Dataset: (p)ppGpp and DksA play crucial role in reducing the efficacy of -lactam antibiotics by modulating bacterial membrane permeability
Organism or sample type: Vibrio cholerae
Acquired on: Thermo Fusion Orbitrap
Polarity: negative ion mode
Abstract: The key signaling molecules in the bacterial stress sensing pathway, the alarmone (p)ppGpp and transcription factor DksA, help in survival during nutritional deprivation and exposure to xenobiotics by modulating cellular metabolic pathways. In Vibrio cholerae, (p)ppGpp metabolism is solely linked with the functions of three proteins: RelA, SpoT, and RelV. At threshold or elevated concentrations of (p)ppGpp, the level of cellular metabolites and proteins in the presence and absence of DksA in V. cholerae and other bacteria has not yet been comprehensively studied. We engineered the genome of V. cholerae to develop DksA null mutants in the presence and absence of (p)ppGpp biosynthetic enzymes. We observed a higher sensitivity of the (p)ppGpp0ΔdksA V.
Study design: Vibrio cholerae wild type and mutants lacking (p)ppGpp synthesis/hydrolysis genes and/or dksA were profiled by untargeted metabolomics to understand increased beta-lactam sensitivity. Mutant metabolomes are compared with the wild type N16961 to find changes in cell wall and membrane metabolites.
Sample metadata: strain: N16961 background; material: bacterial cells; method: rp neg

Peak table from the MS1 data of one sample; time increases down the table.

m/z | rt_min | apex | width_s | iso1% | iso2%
215.8864 | 1.26 | 1.5e4 | 9 | - | -
91.0142 | 1.26 | 1.3e4 | 27 | - | -
188.9492 | 1.26 | 1.3e4 | 7 | - | -
223.9181 | 1.26 | 1.2e4 | 9 | - | -
283.9294 | 1.26 | 1.2e4 | 9 | - | -
301.9345 | 1.26 | 1.0e4 | 7 | - | -
224.9993 | 1.26 | 9.4e3 | 9 | - | -
189.9570 | 1.26 | 8.4e3 | 9 | - | -
71.0136 | 1.26 | 3.0e3 | 16 | - | -
174.0019 | 1.29 | 3.3e4 | 9 | - | -
146.9829 | 1.29 | 1.7e4 | 7 | - | -
90.9925 | 1.29 | 1.7e4 | 35 | - | -
204.9935 | 1.29 | 1.3e4 | 9 | - | -
190.9496 | 1.29 | 1.1e4 | 9 | - | -
176.9981 | 1.29 | 1.0e4 | 18 | - | -
229.9525 | 1.29 | 9.7e3 | 7 | - | -
184.9159 | 1.29 | 8.6e3 | 145 | - | -
482.0309 | 1.29 | 4.6e3 | 12 | - | -
191.9293 | 1.29 | 3.7e3 | 44 | - | -
148.0436 | 1.32 | 1.9e4 | 9 | - | -
234.0620 | 1.32 | 1.8e4 | 16 | - | -
216.0312 | 1.32 | 1.3e4 | 9 | - | -
91.2349 | 1.32 | 7.3e3 | 19 | - | -
116.9207 | 1.32 | 6.3e3 | 41 | - | -
295.9737 | 1.32 | 6.2e3 | 16 | - | -
73.0293 | 1.32 | 4.2e3 | 16 | - | -
292.9664 | 1.35 | 1.4e4 | 9 | - | -
136.8630 | 1.35 | 1.3e4 | 12 | - | -
308.0725 | 1.35 | 8.0e3 | 12 | - | -
308.0989 | 1.35 | 7.3e3 | 14 | - | -
293.9743 | 1.35 | 7.1e3 | 7 | - | -
159.8786 | 1.35 | 6.6e3 | 94 | - | -
114.0195 | 1.35 | 6.0e3 | 94 | - | -
620.0538 | 1.35 | 4.7e3 | 16 | - | -
137.0355 | 1.38 | 2.5e4 | 16 | - | -
294.8923 | 1.38 | 2.1e4 | 7 | - | -
307.0801 | 1.38 | 1.8e4 | 14 | - | -
328.0587 | 1.38 | 1.8e4 | 12 | - | -
221.9501 | 1.38 | 1.2e4 | 7 | - | -
274.9292 | 1.38 | 8.4e3 | 7 | - | -
286.9458 | 1.38 | 7.0e3 | 7 | - | -
271.9511 | 1.38 | 6.8e3 | 7 | - | -
319.9704 | 1.38 | 6.8e3 | 7 | - | -
700.0781 | 1.38 | 5.3e3 | 12 | - | -
214.8926 | 1.38 | 4.5e3 | 48 | - | -
511.7924 | 1.38 | 4.4e3 | 35 | - | -
282.8665 | 1.41 | 3.4e4 | 11 | - | -
284.8635 | 1.41 | 2.9e4 | 11 | - | -
267.9552 | 1.41 | 2.8e4 | 9 | - | -
179.9833 | 1.41 | 2.8e4 | 7 | - | -
344.8747 | 1.41 | 2.6e4 | 7 | - | -
284.9579 | 1.41 | 2.5e4 | 9 | - | -
257.9998 | 1.41 | 2.2e4 | 9 | - | -
251.9828 | 1.41 | 2.1e4 | 7 | - | -
269.9556 | 1.41 | 2.0e4 | 9 | - | -
333.9819 | 1.41 | 1.7e4 | 7 | - | -
256.0045 | 1.41 | 1.5e4 | 9 | - | -
302.9241 | 1.41 | 1.5e4 | 7 | - | -
250.9530 | 1.41 | 1.3e4 | 7 | - | -
308.9584 | 1.41 | 1.2e4 | 7 | - | -
352.9065 | 1.41 | 1.2e4 | 7 | - | -
303.9359 | 1.41 | 1.2e4 | 7 | - | -
380.9402 | 1.41 | 1.2e4 | 7 | - | -
325.9873 | 1.41 | 1.2e4 | 7 | - | -
283.9994 | 1.41 | 1.1e4 | 7 | - | -
181.9804 | 1.41 | 1.1e4 | 7 | - | -
362.9353 | 1.41 | 1.0e4 | 7 | - | -
335.9426 | 1.41 | 9.5e3 | 7 | - | -
240.9240 | 1.41 | 9.3e3 | 7 | - | -
247.8974 | 1.41 | 9.3e3 | 7 | - | -
274.9167 | 1.41 | 8.7e3 | 7 | - | -
257.9262 | 1.41 | 7.9e3 | 7 | - | -
325.0892 | 1.41 | 7.8e3 | 11 | - | -
236.0052 | 1.41 | 7.3e3 | 7 | - | -
329.9430 | 1.41 | 7.2e3 | 7 | - | -
162.8933 | 1.41 | 6.5e3 | 83 | - | -
305.9870 | 1.41 | 6.2e3 | 7 | - | -
166.0508 | 1.41 | 4.8e3 | 14 | - | -
186.9295 | 1.41 | 3.8e3 | 28 | - | -
249.0552 | 1.41 | 3.3e3 | 11 | - | -
116.0351 | 1.44 | 2.9e4 | 78 | - | -
216.8771 | 1.44 | 1.5e4 | 28 | - | -
209.9190 | 1.44 | 1.3e4 | 99 | - | -
363.0543 | 1.44 | 1.2e4 | 11 | - | -
448.9277 | 1.44 | 8.3e3 | 7 | - | -
215.0173 | 1.44 | 7.6e3 | 7 | - | -
153.8998 | 1.44 | 7.0e3 | 28 | - | -
159.8938 | 1.44 | 4.9e3 | 76 | - | -
361.9741 | 1.44 | 3.8e3 | 11 | - | -
241.8991 | 1.47 | 1.6e4 | 27 | - | -
348.8593 | 1.47 | 1.4e4 | 104 | - | -
245.9470 | 1.47 | 7.9e3 | 19 | - | -
375.8437 | 1.47 | 7.2e3 | 154 | - | -
118.0508 | 1.47 | 4.9e3 | 12 | - | -
150.9343 | 1.47 | 3.8e3 | 25 | - | -
156.8947 | 1.47 | 3.4e3 | 27 | - | -
329.8386 | 1.47 | 3.0e3 | 28 | - | -
257.9548 | 1.47 | 3.0e3 | 18 | - | -
357.8731 | 1.47 | 3.0e3 | 11 | - | -
135.0308 | 1.47 | 2.8e3 | 11 | - | -
